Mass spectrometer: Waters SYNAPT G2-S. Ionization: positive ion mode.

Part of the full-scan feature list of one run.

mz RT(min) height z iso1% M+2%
694.182 20.63 2.9e2 - - -
155.087 20.69 5.2e2 - - -
117.114 20.69 5.0e2 - - -
837.246 20.69 4.7e2 - - -
836.765 20.69 4.2e2 - - -
629.314 20.69 4.0e2 - - -
393.207 20.69 2.7e2 - - -
371.328 20.69 2.5e2 - - -
388.251 20.77 4.5e2 - - -
567.327 20.77 3.3e2 - - -
120.982 20.77 3.1e2 - - -
376.356 20.83 5.0e2 - - -
292.190 20.83 3.8e2 - - -
311.268 20.83 2.6e2 - - -
237.191 20.91 4.9e2 - - -
424.360 20.91 3.5e2 - - -
289.142 20.96 7.0e2 - - -
312.361 20.96 5.7e2 - - -
241.272 20.96 5.7e2 - - -
332.210 20.96 4.1e2 - - -
729.222 20.96 3.8e2 - - -
665.421 20.96 3.2e2 - - -
324.985 20.96 3.2e2 - - -
441.319 20.96 3.1e2 - - -
369.427 20.96 2.7e2 - - -
787.600 21.02 3.8e2 - - -
632.110 21.02 3.7e2 1 62 -
290.174 21.02 3.6e2 - - -
644.490 21.02 3.6e2 - - -
372.066 21.02 3.1e2 - - -
814.629 21.02 2.6e2 - - -
335.165 21.02 2.2e2 - - -
267.998 21.02 2.0e2 - - -
170.128 21.10 5.5e2 - - -
182.191 21.10 4.9e2 - - -
181.158 21.10 4.1e2 - - -
556.442 21.10 3.7e2 - - -
539.159 21.10 3.6e2 - - -
308.233 21.10 2.9e2 - - -
222.169 21.16 6.9e2 - - -
717.364 21.16 5.0e2 - - -
432.282 21.16 4.3e2 - - -
227.200 21.16 4.2e2 - - -
489.055 21.16 4.1e2 - - -
371.324 21.16 2.9e2 - - -
689.192 21.24 9.6e2 - - -
351.141 21.24 3.0e2 - - -
154.123 21.24 2.9e2 - - -
635.414 21.24 2.8e2 - - -
804.243 21.30 1.3e3 - - -
399.252 21.30 7.5e2 - - -
750.557 21.30 3.9e2 - - -
193.170 21.30 3.6e2 - - -
761.390 21.30 3.5e2 - - -
250.191 21.30 3.3e2 - - -
494.406 21.30 2.8e2 - - -
631.110 21.38 5.2e2 - - -
209.011 21.38 4.1e2 - - -
837.760 21.38 3.6e2 - - -
261.196 21.38 3.4e2 - - -
165.138 21.38 3.3e2 - - -
297.217 21.38 3.2e2 - - -
253.144 21.38 3.2e2 - - -
149.045 21.38 2.9e2 - - -
540.445 21.38 2.9e2 - - -
262.179 21.38 2.6e2 - - -
832.690 21.38 2.4e2 - - -
280.190 21.44 5.4e2 - - -
349.182 21.44 5.1e2 - - -
430.088 21.44 4.2e2 - - -
516.539 21.44 3.3e2 - - -
320.292 21.44 3.2e2 - - -
551.499 21.44 3.2e2 - - -
117.091 21.44 2.9e2 - - -
119.088 21.49 5.1e2 - - -
296.294 21.49 4.1e2 - - -
708.117 21.49 3.8e2 - - -
459.281 21.49 3.8e2 - - -
615.179 21.49 3.7e2 - - -
170.117 21.49 3.7e2 - - -
483.178 21.49 2.8e2 - - -
788.604 21.49 2.7e2 - - -
655.377 21.49 2.3e2 - - -
551.629 21.57 1.1e3 1 38 -
241.270 21.57 6.2e2 - - -
283.175 21.57 6.0e2 - - -
577.374 21.57 5.1e2 - - -
432.278 21.57 4.7e2 - - -
768.703 21.57 4.6e2 - - -
459.272 21.57 3.6e2 - - -
371.101 21.57 3.3e2 - - -
252.172 21.57 3.3e2 - - -
369.423 21.57 2.8e2 - - -
182.190 21.63 5.0e2 - - -
322.212 21.63 3.6e2 - - -
684.563 21.63 2.7e2 - - -
309.188 21.63 2.7e2 - - -
226.144 21.71 4.7e2 - - -
331.150 21.71 4.7e2 - - -
797.740 21.77 5.4e2 - - -
520.333 21.77 4.0e2 - - -
794.711 21.77 4.0e2 - - -
564.352 21.77 3.2e2 - - -
237.079 21.77 2.9e2 - - -
349.329 21.77 2.9e2 - - -
401.212 21.77 2.8e2 - - -
212.165 21.77 2.8e2 - - -
608.384 21.85 5.5e2 - - -
685.427 21.85 4.0e2 - - -
127.112 21.85 3.8e2 - - -
410.186 21.85 3.8e2 - - -
427.388 21.85 3.2e2 - - -
175.145 21.85 2.9e2 - - -
405.223 21.85 2.8e2 - - -
314.282 21.85 2.6e2 - - -
285.289 21.85 2.5e2 - - -
135.080 21.85 2.3e2 - - -
149.082 21.91 4.2e2 - - -
207.185 21.91 4.1e2 - - -
454.211 21.91 2.7e2 - - -
211.185 21.97 5.2e2 - - -
527.246 21.97 3.9e2 - - -
540.442 21.97 3.8e2 - - -
429.295 21.97 3.6e2 - - -
631.115 21.97 3.3e2 - - -
542.263 21.97 2.4e2 - - -
417.033 22.05 5.1e2 - - -
323.196 22.05 4.0e2 - - -
363.313 22.05 3.9e2 - - -
223.062 22.05 3.9e2 - - -
822.756 22.05 3.7e2 - - -
567.323 22.05 3.6e2 - - -
287.123 22.05 3.5e2 - - -
614.482 22.05 3.4e2 - - -
665.454 22.05 3.4e2 - - -
680.477 22.05 3.2e2 - - -
503.332 22.05 2.6e2 - - -
135.120 22.05 2.5e2 - - -
102.969 22.05 2.4e2 - - -
764.225 22.05 2.4e2 - - -
109.102 22.05 2.4e2 - - -
509.357 22.10 5.8e2 - - -
523.302 22.10 4.6e2 - - -
324.986 22.10 4.2e2 - - -
837.217 22.10 3.2e2 - - -
181.158 22.10 2.9e2 - - -
728.226 22.18 5.9e2 - - -
125.025 22.18 5.7e2 - - -
322.133 22.18 3.9e2 - - -
224.059 22.18 3.4e2 - - -
407.337 22.18 3.2e2 - - -
164.128 22.18 3.1e2 - - -
101.009 22.18 3.0e2 - - -
252.206 22.18 3.0e2 - - -
523.599 22.18 2.9e2 - - -
815.648 22.18 2.4e2 - - -
237.159 22.24 5.5e2 - - -
354.280 22.24 4.2e2 - - -
561.371 22.24 4.1e2 - - -
539.161 22.24 3.2e2 - - -
400.984 22.24 3.1e2 - - -
379.191 22.24 2.8e2 - - -
242.286 22.32 4.6e2 - - -
318.279 22.32 3.7e2 - - -
849.442 22.32 3.3e2 - - -
817.660 22.32 3.1e2 - - -
291.993 22.32 2.5e2 - - -
357.062 22.38 7.2e2 - - -
365.134 22.38 3.4e2 - - -
848.756 22.38 3.3e2 - - -
763.227 22.44 7.5e2 - - -
230.151 22.44 5.7e2 - - -
621.391 22.44 4.2e2 - - -
184.180 22.44 3.1e2 - - -
835.751 22.44 3.1e2 - - -
497.240 22.52 5.7e2 - - -
357.239 22.52 5.1e2 - - -
328.211 22.52 4.9e2 - - -
280.192 22.52 4.2e2 - - -
323.195 22.52 4.1e2 - - -
357.011 22.52 3.7e2 - - -
457.272 22.58 6.6e2 - - -
527.244 22.58 4.6e2 - - -
237.079 22.58 4.1e2 - - -
441.294 22.58 3.4e2 - - -
782.723 22.58 3.4e2 - - -
764.217 22.58 3.1e2 - - -
552.633 22.58 3.0e2 - - -
694.179 22.65 3.8e2 - - -
240.987 22.65 3.5e2 - - -
701.405 22.71 7.0e2 - - -
445.289 22.71 6.7e2 - - -
476.305 22.71 4.9e2 - - -
401.268 22.71 4.2e2 - - -
517.347 22.71 3.9e2 - - -
504.109 22.71 3.6e2 - - -
241.236 22.71 3.5e2 - - -
845.699 22.71 3.4e2 - - -
804.256 22.71 3.4e2 - - -
235.077 22.71 3.0e2 - - -
129.101 22.71 2.8e2 - - -
369.426 22.71 2.5e2 - - -
709.442 22.79 4.3e2 - - -
523.299 22.79 4.3e2 - - -
787.601 22.79 3.9e2 - - -
329.193 22.79 3.7e2 - - -
176.128 22.79 3.7e2 - - -
652.407 22.79 3.2e2 - - -
664.447 22.85 7.5e2 - - -
144.928 22.85 4.2e2 - - -
359.241 22.85 3.9e2 - - -
367.155 22.85 3.6e2 - - -
489.054 22.85 3.6e2 - - -
164.107 22.85 3.2e2 - - -
523.599 22.85 2.6e2 - - -
665.417 22.91 5.4e2 - - -
274.169 22.91 4.3e2 - - -
320.295 22.91 3.2e2 - - -
250.183 22.91 3.1e2 - - -
496.418 22.91 3.0e2 - - -
805.420 22.91 3.0e2 - - -
170.165 22.91 2.9e2 - - -
278.951 22.91 2.7e2 - - -
429.298 22.91 2.6e2 - - -
499.152 22.99 5.6e2 - - -
294.203 22.99 4.9e2 - - -
533.347 22.99 4.1e2 - - -
322.135 22.99 3.9e2 - - -
567.327 22.99 3.1e2 - - -
843.680 22.99 2.9e2 - - -
649.421 22.99 2.3e2 - - -
585.286 23.05 7.5e2 - - -
278.109 23.05 5.4e2 - - -
845.685 23.05 4.0e2 - - -
824.779 23.05 3.9e2 - - -
731.133 23.05 3.6e2 - - -
431.084 23.05 3.6e2 - - -
223.063 23.05 3.2e2 - - -
311.204 23.05 3.0e2 - - -
283.265 23.05 2.8e2 - - -
227.186 23.13 4.2e2 - - -
268.978 23.13 4.1e2 - - -
605.398 23.13 3.5e2 - - -
607.384 23.13 3.0e2 - - -
441.322 23.13 2.9e2 - - -
503.334 23.13 2.9e2 - - -
825.769 23.13 2.6e2 - - -
635.410 23.13 2.6e2 - - -
268.300 23.19 7.4e2 - - -
541.257 23.19 6.3e2 - - -
608.384 23.19 5.0e2 - - -
603.531 23.19 3.8e2 - - -
461.194 23.27 6.1e2 - - -
764.219 23.27 5.3e2 - - -
410.182 23.27 4.8e2 - - -
517.347 23.27 4.1e2 - - -
838.787 23.27 3.6e2 - - -
292.188 23.27 3.4e2 - - -
835.754 23.27 3.4e2 - - -
233.165 23.27 2.8e2 - - -
816.643 23.27 2.7e2 - - -
318.279 23.27 2.5e2 - - -
459.307 23.27 2.5e2 - - -
844.687 23.27 2.3e2 - - -
708.137 23.32 7.0e2 - - -
788.603 23.32 4.4e2 - - -
375.215 23.38 1.0e3 - - -
223.216 23.38 7.4e2 - - -
439.193 23.38 6.3e2 - - -
633.105 23.38 3.5e2 - - -
239.175 23.38 3.1e2 - - -
849.775 23.38 3.0e2 - - -
402.409 23.38 2.9e2 - - -
187.124 23.38 2.6e2 - - -
343.296 23.38 2.5e2 - - -
246.125 23.46 6.7e2 - - -
307.200 23.46 5.2e2 - - -
432.280 23.46 3.8e2 - - -
319.116 23.46 3.5e2 - - -
207.185 23.46 3.5e2 - - -
459.277 23.46 3.3e2 - - -
831.676 23.46 3.2e2 - - -
358.044 23.46 2.9e2 - - -
516.538 23.46 2.8e2 - - -
184.170 23.46 2.7e2 - - -
754.239 23.46 2.6e2 - - -
154.123 23.46 2.4e2 - - -
167.035 23.46 2.4e2 - - -
577.373 23.52 5.7e2 - - -
170.130 23.52 5.4e2 - - -
389.398 23.52 2.7e2 - - -
731.134 23.60 3.9e2 - - -
635.409 23.60 3.7e2 - - -
685.434 23.60 3.3e2 - - -
411.179 23.60 3.3e2 - - -
149.045 23.60 3.2e2 - - -
129.102 23.60 3.1e2 - - -
717.362 23.60 2.6e2 - - -
224.174 23.60 2.6e2 - - -
489.313 23.66 5.9e2 - - -
365.135 23.66 5.8e2 - - -
810.747 23.66 4.9e2 - - -
843.682 23.66 4.4e2 - - -
567.323 23.66 3.6e2 - - -
277.191 23.66 3.1e2 - - -
355.218 23.66 2.9e2 - - -
311.268 23.66 2.7e2 - - -
701.409 23.74 7.8e2 1 53 -
693.173 23.74 6.3e2 - - -
822.746 23.74 6.0e2 - - -
415.254 23.74 4.3e2 - - -
547.359 23.74 3.6e2 - - -
693.455 23.74 3.1e2 - - -
427.387 23.74 2.9e2 - - -
221.084 23.80 6.7e2 - - -
354.282 23.80 4.8e2 - - -
479.275 23.80 4.2e2 - - -
317.135 23.80 3.1e2 - - -
297.216 23.80 2.8e2 - - -
803.649 23.80 2.3e2 - - -
188.129 23.85 3.2e2 - - -
400.981 23.85 2.9e2 - - -
632.109 23.85 2.8e2 - - -
615.177 23.85 2.6e2 - - -
322.132 23.93 4.6e2 - - -
520.329 23.93 4.4e2 - - -
312.365 23.93 3.4e2 - - -
549.486 23.93 3.1e2 - - -
649.428 23.93 3.1e2 - - -
324.985 23.93 2.8e2 - - -
209.012 23.99 4.5e2 - - -
845.699 23.99 4.5e2 - - -
226.143 23.99 3.6e2 - - -
820.734 23.99 2.9e2 - - -
291.992 24.07 3.8e2 - - -
165.139 24.07 3.4e2 - - -
753.237 24.07 3.2e2 - - -
679.445 24.07 2.9e2 - - -
119.090 24.07 2.6e2 - - -
102.091 24.07 2.4e2 - - -
788.598 24.13 4.2e2 - - -
357.240 24.13 3.1e2 - - -
175.144 24.13 3.0e2 - - -
571.268 24.13 2.5e2 - - -
652.408 24.21 4.3e2 - - -
740.462 24.21 2.9e2 - - -
164.107 24.21 2.9e2 - - -
723.506 24.27 4.9e2 - - -
782.719 24.27 3.4e2 - - -
238.180 24.27 2.9e2 - - -
393.296 24.27 2.6e2 - - -
149.096 24.27 2.5e2 - - -
752.242 24.33 5.9e2 - - -
694.181 24.33 4.3e2 - - -
170.165 24.33 3.4e2 - - -
155.118 24.33 3.0e2 - - -
358.068 24.33 2.5e2 - - -
376.219 24.33 2.3e2 - - -
611.355 24.41 5.6e2 - - -
233.162 24.41 4.2e2 - - -
503.331 24.46 4.6e2 - - -
365.133 24.46 4.2e2 - - -
688.516 24.46 3.0e2 - - -
496.418 24.46 2.5e2 - - -
461.198 24.54 5.1e2 - - -
296.294 24.60 4.3e2 - - -
808.731 24.60 3.6e2 - - -
335.124 24.68 6.4e2 - - -
